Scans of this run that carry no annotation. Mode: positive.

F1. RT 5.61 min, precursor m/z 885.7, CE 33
547.5/50
548.5/14
575.4/2
579.4/4
607.3/100
608.4/25
857.8/14
858.8/7

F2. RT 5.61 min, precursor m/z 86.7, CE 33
86.9/100

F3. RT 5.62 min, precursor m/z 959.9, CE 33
519.4/8
520.5/2
681.5/100
682.7/27
797.8/6
798.9/2

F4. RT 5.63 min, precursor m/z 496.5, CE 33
183.9/34
478.6/100
479.6/13

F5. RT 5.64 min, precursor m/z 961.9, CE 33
519.5/5
520.4/3
681.7/100
682.6/42
683.6/10
797.8/5
798.8/4

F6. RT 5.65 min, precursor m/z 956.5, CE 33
335.4/5
337.4/2
503.7/2
521.6/3
595.7/14
596.8/4
613.7/100
614.6/32
757.6/7
758.6/3
775.3/2

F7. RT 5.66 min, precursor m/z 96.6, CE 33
95.9/100
97.0/19

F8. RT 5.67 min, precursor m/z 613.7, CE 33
309.4/4
313.3/10
327.2/5
333.4/6
335.3/10
337.4/15
339.3/8
341.4/5
355.5/5
369.3/4
429.5/4
475.5/5
489.7/9
491.6/5
503.5/17
504.6/5
515.6/5
517.6/6
521.6/42
522.7/12
529.6/6
539.6/22
540.7/6
543.7/5
557.5/7
577.8/12
595.6/100
596.6/31

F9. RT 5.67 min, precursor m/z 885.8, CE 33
547.4/53
548.5/13
575.4/3
579.5/4
606.9/10
607.5/100
608.5/25
857.8/16
858.9/8

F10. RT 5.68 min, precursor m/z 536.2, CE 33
221.1/2
281.2/88
297.2/3
298.3/7
298.9/28
415.2/3
503.1/68
518.9/100

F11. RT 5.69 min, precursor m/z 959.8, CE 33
519.6/7
681.6/100
682.7/29
797.7/6
798.7/3

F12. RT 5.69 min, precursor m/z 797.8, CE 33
375.5/8
403.4/2
445.3/18
446.6/4
463.4/100
464.5/19
517.7/3
518.9/5
519.6/65
520.6/16
523.7/3
537.6/3
591.5/2
689.7/7
741.8/6
742.6/3
761.7/5
762.7/3
778.9/9
779.6/25
780.6/8

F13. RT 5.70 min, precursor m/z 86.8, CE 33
57.0/1
69.0/1
86.8/100

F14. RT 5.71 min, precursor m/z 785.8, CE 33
491.4/100
492.5/23
535.5/43
536.6/9
715.7/3

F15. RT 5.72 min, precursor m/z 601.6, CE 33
181.1/2
203.3/3
207.2/3
209.3/3
221.2/21
247.3/3
287.4/3
299.2/3
300.4/3
301.3/7
325.3/2
357.3/2
367.5/4
375.4/4
391.2/3
393.4/8
419.4/3
421.6/3
425.4/2
453.6/3
491.5/26
509.0/6
509.7/22
520.4/7
521.4/4
565.5/10
583.6/100
584.7/6

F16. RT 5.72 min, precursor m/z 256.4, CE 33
81.0/5
82.9/7
85.0/4
86.0/4
88.0/100
88.9/4
92.9/5
95.0/6
96.9/9
100.0/6
101.9/96
102.9/5
107.1/4
109.0/4
110.9/7
116.1/46
121.1/5
130.0/28
135.0/6
144.1/18
149.1/5
158.1/15
172.2/24
186.1/21
200.3/17
214.2/10
238.3/4
239.3/4

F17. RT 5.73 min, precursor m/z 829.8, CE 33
333.3/6
413.3/2
453.3/4
493.4/3
519.6/88
520.5/28
549.4/2
551.5/100
552.5/22
691.7/3
731.7/7
732.7/2
771.7/6

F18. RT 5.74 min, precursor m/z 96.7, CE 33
95.8/100
96.9/14

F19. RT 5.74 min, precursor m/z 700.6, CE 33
269.3/2
357.3/21
358.5/6
375.2/4
429.3/44
430.4/9
669.9/4
681.4/15
682.7/20
683.5/100

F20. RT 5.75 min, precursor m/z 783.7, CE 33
315.4/4
491.4/100
492.5/19
505.4/49
506.5/11
519.5/58
520.6/10
533.4/32
534.6/9
765.4/5

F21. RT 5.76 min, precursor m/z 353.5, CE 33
121.2/3
139.4/6
159.1/12
175.3/7
183.1/7
190.9/21
212.3/5
217.1/66
218.4/5
226.8/12
244.9/6
249.3/4
269.4/9
277.1/5
278.2/6
279.1/6
281.3/4
288.4/3
289.5/19
296.6/8
299.5/11
306.4/22
318.5/14
320.1/25
323.4/5
335.4/100
336.5/17

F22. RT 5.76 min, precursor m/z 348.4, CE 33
331.2/100

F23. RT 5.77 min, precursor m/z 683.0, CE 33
252.1/14
264.5/8
370.2/9
371.5/22
403.4/11
413.2/19
425.4/21
426.5/8
427.6/22
431.4/9
497.8/7
502.5/10
511.6/11
519.6/36
608.0/8
622.6/9
646.3/10
647.6/10
649.7/11
650.7/24
651.6/26
653.5/10
655.4/10
663.6/10
665.1/29
666.1/11
667.6/98
668.6/100

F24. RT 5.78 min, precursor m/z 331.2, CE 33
313.4/100

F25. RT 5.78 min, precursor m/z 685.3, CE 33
221.1/4
223.1/3
251.0/3
267.0/4
281.1/4
325.2/5
326.3/4
341.1/41
342.2/11
353.3/85
354.3/79
355.2/24
356.2/3
358.7/12
371.4/3
379.7/5
413.2/14
414.1/3
429.1/100
430.3/24
489.5/22
651.6/3
652.8/3
653.7/7
655.7/13
666.0/4
667.6/4
668.6/4

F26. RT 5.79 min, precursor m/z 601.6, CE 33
207.2/2
209.3/5
221.1/21
247.1/3
287.4/3
299.3/2
301.2/6
325.4/2
367.5/4
375.5/4
391.3/2
392.8/2
393.4/6
419.5/2
425.3/2
435.4/2
464.4/3
491.6/29
509.5/25
520.6/3
565.5/10
583.6/100
584.7/5

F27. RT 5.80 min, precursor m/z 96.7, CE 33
95.8/100
96.9/14

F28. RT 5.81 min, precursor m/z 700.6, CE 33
269.2/3
357.5/24
358.5/3
375.3/4
411.7/2
429.3/48
430.3/7
443.4/30
444.5/7
497.5/12
498.6/2
681.4/12
682.7/13
683.5/100

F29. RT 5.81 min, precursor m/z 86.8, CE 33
86.0/6
86.9/100

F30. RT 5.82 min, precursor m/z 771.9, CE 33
491.6/3
493.6/100
494.6/19
519.4/43
520.5/11

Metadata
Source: Nicotiana tabacum
Material: leaf
Strain: White Burley
Method: LC-MS positive ion mode, Thermo LTQ
Dataset: M-CMV infected Nicotiana tabacum
Repository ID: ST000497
